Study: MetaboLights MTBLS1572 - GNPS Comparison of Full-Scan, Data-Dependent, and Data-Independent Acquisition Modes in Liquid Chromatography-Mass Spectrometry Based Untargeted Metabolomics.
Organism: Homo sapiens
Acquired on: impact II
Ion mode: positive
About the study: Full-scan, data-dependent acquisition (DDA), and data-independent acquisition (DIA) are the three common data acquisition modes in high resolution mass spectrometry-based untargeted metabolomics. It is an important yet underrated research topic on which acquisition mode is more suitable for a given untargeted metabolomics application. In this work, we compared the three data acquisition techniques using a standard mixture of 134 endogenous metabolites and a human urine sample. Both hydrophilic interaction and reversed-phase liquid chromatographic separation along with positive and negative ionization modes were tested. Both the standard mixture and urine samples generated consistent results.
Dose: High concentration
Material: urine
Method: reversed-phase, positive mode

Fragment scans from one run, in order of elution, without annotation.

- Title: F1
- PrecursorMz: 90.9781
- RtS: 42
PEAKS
(50.0150 | 49)
(51.0227 | 64)
(52.0303 | 74)
(53.0386 | 40)
(78.0335 | 63)
(79.0411 | 100)
//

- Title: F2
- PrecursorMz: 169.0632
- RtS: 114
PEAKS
(53.0385 | 7)
(66.0334 | 8)
(81.0335 | 38)
(84.9592 | 5)
(94.0287 | 68)
(95.0128 | 100)
(96.0163 | 5)
(124.0400 | 4)
//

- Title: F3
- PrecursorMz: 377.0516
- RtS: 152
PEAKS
(121.0287 | 21)
(124.0507 | 25)
(181.0719 | 100)
(182.0755 | 8)
//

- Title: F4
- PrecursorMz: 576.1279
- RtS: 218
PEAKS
(105.0335 | 4)
(174.0225 | 22)
(192.0332 | 21)
(210.0430 | 11)
(218.0119 | 40)
(219.0147 | 4)
(228.0561 | 4)
(236.0224 | 41)
(237.0261 | 5)
(254.0333 | 24)
(272.0455 | 4)
(309.0894 | 6)
(327.1011 | 12)
(345.1110 | 7)
(397.0703 | 86)
(398.0734 | 17)
(415.0808 | 100)
(416.0834 | 19)
(417.0854 | 4)
//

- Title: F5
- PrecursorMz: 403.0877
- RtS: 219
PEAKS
(105.0336 | 100)
(106.0369 | 7)
(134.0600 | 11)
(147.0473 | 12)
(147.0545 | 19)
(162.0548 | 14)
(180.0641 | 4)
(222.0868 | 7)
(224.0288 | 25)
(225.0311 | 4)
(295.0992 | 7)
(344.0682 | 5)
(346.0652 | 6)
(383.0822 | 20)
(384.0851 | 5)
//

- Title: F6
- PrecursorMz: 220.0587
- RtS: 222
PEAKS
(56.9643 | 24)
(67.9804 | 6)
(77.0381 | 21)
(95.0495 | 10)
(105.0335 | 100)
(105.0441 | 29)
(106.0363 | 7)
(174.0234 | 8)
(192.0318 | 7)
(210.0449 | 7)
(218.0116 | 9)
//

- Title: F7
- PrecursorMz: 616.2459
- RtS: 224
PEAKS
(81.0699 | 5)
(105.0341 | 6)
(122.0272 | 47)
(142.0469 | 7)
(194.0206 | 6)
(255.1741 | 22)
(256.1773 | 5)
(257.9796 | 27)
(283.1703 | 9)
(290.0864 | 5)
(301.1790 | 7)
(435.0272 | 8)
(435.1236 | 24)
(436.1302 | 5)
(527.1988 | 6)
(616.2412 | 100)
//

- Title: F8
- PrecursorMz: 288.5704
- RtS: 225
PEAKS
(56.9644 | 24)
(67.9814 | 5)
(77.0385 | 7)
(95.0495 | 4)
(105.0337 | 100)
(106.0372 | 10)
(130.0873 | 4)
(162.0236 | 4)
(174.0227 | 11)
(180.0652 | 4)
(192.0330 | 7)
(210.0442 | 7)
(218.0127 | 4)
(228.0548 | 3)
(236.0231 | 7)
//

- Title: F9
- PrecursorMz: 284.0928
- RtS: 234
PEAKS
(56.9644 | 9)
(65.0386 | 3)
(84.0441 | 10)
(91.0539 | 100)
(92.0573 | 7)
(97.9911 | 10)
(99.0551 | 3)
(102.0544 | 5)
(123.0529 | 26)
(124.0075 | 5)
(130.0500 | 8)
(142.0185 | 5)
(147.0762 | 3)
(151.0475 | 9)
(152.0310 | 8)
(169.0581 | 11)
(259.0746 | 8)
(270.0720 | 14)
(277.0853 | 5)
//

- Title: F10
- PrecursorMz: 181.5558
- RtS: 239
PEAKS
(51.0227 | 8)
(56.9643 | 16)
(65.0384 | 12)
(77.0385 | 23)
(91.0543 | 82)
(92.0569 | 5)
(95.0491 | 31)
(105.0339 | 100)
(105.0444 | 38)
(106.0378 | 7)
//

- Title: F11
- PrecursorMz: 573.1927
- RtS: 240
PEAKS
(265.0920 | 22)
(266.0950 | 5)
(287.0991 | 11)
(309.0820 | 100)
(310.0858 | 15)
(553.1890 | 21)
(554.1882 | 7)
//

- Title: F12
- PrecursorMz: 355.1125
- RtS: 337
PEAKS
(85.0282 | 7)
(111.0442 | 8)
(113.0244 | 5)
(116.0493 | 5)
(118.0652 | 60)
(119.0687 | 5)
(144.0447 | 26)
(159.0279 | 3)
(162.0551 | 100)
(163.0586 | 9)
(179.0695 | 5)
//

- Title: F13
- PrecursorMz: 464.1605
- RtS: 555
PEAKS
(287.1245 | 54)
(288.1287 | 10)
(290.1744 | 10)
(464.1608 | 100)
//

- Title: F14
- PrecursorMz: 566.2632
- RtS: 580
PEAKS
(199.0210 | 8)
(217.0316 | 9)
(371.2197 | 3)
(389.2295 | 100)
(390.2326 | 20)
(391.2368 | 4)
(407.2419 | 5)
(566.2649 | 44)
//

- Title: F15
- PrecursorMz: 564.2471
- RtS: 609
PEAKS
(149.1332 | 5)
(163.0003 | 6)
(199.0212 | 33)
(217.0311 | 8)
(387.2139 | 100)
(388.2179 | 25)
(389.2267 | 15)
(390.2334 | 4)
(405.2250 | 10)
(564.2490 | 70)
//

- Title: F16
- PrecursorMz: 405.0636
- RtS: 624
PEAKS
(71.0490 | 4)
(114.1273 | 5)
(123.0446 | 100)
(124.0478 | 7)
(133.1008 | 5)
(135.0442 | 23)
(135.1169 | 3)
(157.0661 | 6)
(162.1127 | 4)
(173.0595 | 8)
(185.0592 | 11)
(195.1374 | 9)
(203.0007 | 49)
(204.0039 | 5)
(227.1282 | 13)
(277.0861 | 3)
(295.0944 | 4)
(307.0945 | 4)
(375.0562 | 5)
(405.0657 | 10)
//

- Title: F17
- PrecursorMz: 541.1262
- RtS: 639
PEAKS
(199.0219 | 8)
(365.1002 | 53)
(366.1027 | 11)
(541.1324 | 100)
//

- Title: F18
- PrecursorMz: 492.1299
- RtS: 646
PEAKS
(81.0334 | 6)
(112.0759 | 4)
(125.0249 | 4)
(135.0444 | 100)
(136.0474 | 5)
(169.0647 | 4)
(171.0112 | 9)
(203.0703 | 18)
(229.0863 | 4)
(233.0820 | 5)
(260.0573 | 5)
(314.1773 | 4)
(414.3406 | 4)
(492.1335 | 14)
//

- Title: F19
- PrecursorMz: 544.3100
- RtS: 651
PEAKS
(85.0290 | 4)
(95.0855 | 4)
(123.1169 | 4)
(141.0186 | 6)
(197.0808 | 100)
(198.0833 | 11)
(231.0311 | 4)
(249.0430 | 5)
(297.2182 | 5)
(299.2353 | 7)
(315.2300 | 9)
(317.2450 | 5)
(333.2443 | 7)
(335.1842 | 17)
(461.0219 | 6)
(479.0308 | 8)
(497.0420 | 17)
(498.0453 | 5)
(503.2250 | 7)
//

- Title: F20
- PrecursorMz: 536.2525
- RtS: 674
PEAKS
(62.0600 | 3)
(199.0205 | 4)
(358.2946 | 4)
(359.2183 | 100)
(360.2227 | 21)
(361.2242 | 3)
(536.2545 | 36)
//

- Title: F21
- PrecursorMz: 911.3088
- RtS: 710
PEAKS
(291.1196 | 34)
(292.1228 | 6)
(467.1520 | 100)
(468.1565 | 24)
(469.1558 | 4)
//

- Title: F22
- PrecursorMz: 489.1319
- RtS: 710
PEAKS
(95.0859 | 10)
(163.0004 | 11)
(199.0211 | 100)
(200.0242 | 9)
(209.1179 | 20)
(217.0304 | 9)
(269.1125 | 15)
(313.1017 | 53)
(313.2136 | 59)
(314.2180 | 13)
(331.2246 | 25)
(469.1324 | 8)
(489.1341 | 11)
//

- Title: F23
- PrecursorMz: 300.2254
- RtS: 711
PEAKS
(55.0175 | 3)
(60.0805 | 7)
(69.0698 | 4)
(73.0283 | 3)
(85.0283 | 100)
(86.0315 | 5)
(139.1122 | 6)
(157.0493 | 3)
(241.1429 | 11)
//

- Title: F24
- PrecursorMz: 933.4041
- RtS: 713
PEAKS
(273.2203 | 4)
(291.1195 | 23)
(292.1212 | 4)
(467.1526 | 100)
(468.1559 | 21)
(489.2453 | 5)
//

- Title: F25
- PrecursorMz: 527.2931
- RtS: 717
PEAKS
(61.0394 | 38)
(135.1162 | 3)
(141.0188 | 6)
(163.0008 | 3)
(199.0217 | 12)
(217.0307 | 5)
(255.2104 | 9)
(273.2212 | 11)
(489.2460 | 100)
(490.2494 | 11)
//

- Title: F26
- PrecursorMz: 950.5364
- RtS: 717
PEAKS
(141.0185 | 10)
(159.0298 | 5)
(177.0394 | 12)
(255.2101 | 15)
(256.2134 | 4)
(273.2206 | 55)
(274.2242 | 10)
(291.2321 | 20)
(292.2354 | 6)
(431.2427 | 14)
(432.2449 | 5)
(449.2551 | 10)
(450.2535 | 3)
(467.2664 | 4)
(484.2920 | 100)
(485.2947 | 28)
(486.2968 | 5)
(489.2462 | 55)
(490.2515 | 4)
(950.5470 | 4)
//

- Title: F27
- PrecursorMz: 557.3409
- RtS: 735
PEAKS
(61.0395 | 100)
(121.1014 | 7)
(199.0216 | 13)
(237.0716 | 3)
(255.2099 | 6)
(273.2213 | 7)
(301.2165 | 7)
(319.2263 | 10)
(341.2097 | 8)
(517.2418 | 61)
(518.2460 | 18)
(519.2449 | 4)
//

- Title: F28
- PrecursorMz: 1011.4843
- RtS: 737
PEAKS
(199.0211 | 13)
(301.2151 | 3)
(319.2255 | 3)
(341.2081 | 7)
(512.2850 | 7)
(513.2877 | 8)
(514.2927 | 4)
(517.2408 | 100)
(518.2443 | 32)
(519.2462 | 6)
(1011.4866 | 16)
//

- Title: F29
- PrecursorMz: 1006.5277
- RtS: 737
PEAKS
(194.0661 | 10)
(199.0210 | 6)
(273.2202 | 6)
(301.2151 | 19)
(302.2188 | 5)
(319.2263 | 35)
(320.2293 | 7)
(336.2531 | 9)
(341.2083 | 4)
(512.2856 | 100)
(513.2885 | 32)
(514.2910 | 6)
(517.2405 | 57)
(518.2441 | 7)
//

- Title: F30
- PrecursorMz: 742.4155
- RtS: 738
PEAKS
(153.1275 | 9)
(171.1383 | 3)
(231.1411 | 73)
(232.1444 | 9)
(248.1673 | 100)
(249.1707 | 14)
(250.1633 | 5)
//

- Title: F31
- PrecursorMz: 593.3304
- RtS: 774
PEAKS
(124.0763 | 13)
(180.1021 | 100)
(181.1053 | 10)
(303.1700 | 65)
(304.1721 | 11)
(343.1653 | 17)
(344.1718 | 8)
(468.2506 | 15)
(469.2531 | 5)
(591.3193 | 4)
(593.3325 | 26)
//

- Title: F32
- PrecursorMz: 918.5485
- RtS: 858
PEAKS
(141.0190 | 19)
(159.0299 | 19)
(177.0394 | 25)
(199.0208 | 5)
(257.2264 | 83)
(258.2298 | 14)
(468.2957 | 100)
(469.2990 | 30)
(470.3039 | 4)
(473.2518 | 76)
(474.2509 | 4)
//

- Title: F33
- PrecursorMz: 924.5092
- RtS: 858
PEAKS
(199.0214 | 6)
(473.2516 | 100)
(474.2544 | 23)
(475.2563 | 6)
(924.5125 | 6)
//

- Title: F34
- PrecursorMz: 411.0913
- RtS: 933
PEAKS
(411.0937 | 100)
//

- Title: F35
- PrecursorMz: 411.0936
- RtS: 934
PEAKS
(411.0942 | 100)
//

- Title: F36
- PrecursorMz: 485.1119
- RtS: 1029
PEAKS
(485.1129 | 100)
//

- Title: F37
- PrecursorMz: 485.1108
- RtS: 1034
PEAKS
(162.1130 | 1)
(485.1132 | 100)
//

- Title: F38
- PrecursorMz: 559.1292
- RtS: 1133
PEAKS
(73.0467 | 2)
(223.0624 | 1)
(225.0407 | 1)
(225.0614 | 1)
(373.0995 | 1)
(374.1016 | 1)
(559.1321 | 100)
//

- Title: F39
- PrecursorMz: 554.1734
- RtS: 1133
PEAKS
(73.0467 | 55)
(91.0574 | 15)
(167.0544 | 3)
(207.0320 | 13)
(223.0638 | 64)
(224.0656 | 13)
(225.0426 | 25)
(225.0616 | 6)
(266.9983 | 15)
(268.0007 | 4)
(281.0504 | 24)
(282.0523 | 6)
(283.0497 | 4)
(285.0093 | 20)
(286.0091 | 4)
(287.0057 | 3)
(297.0820 | 14)
(298.0828 | 3)
(299.0612 | 24)
(300.0611 | 8)
(301.0602 | 4)
(355.0703 | 39)
(356.0712 | 12)
(357.0681 | 8)
(371.1016 | 100)
(372.1018 | 31)
(373.0997 | 19)
(374.1019 | 4)
(445.1211 | 5)
//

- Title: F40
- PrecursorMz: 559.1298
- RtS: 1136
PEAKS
(73.0469 | 1)
(224.0628 | 1)
(225.0604 | 1)
(373.0981 | 1)
(559.1315 | 100)
//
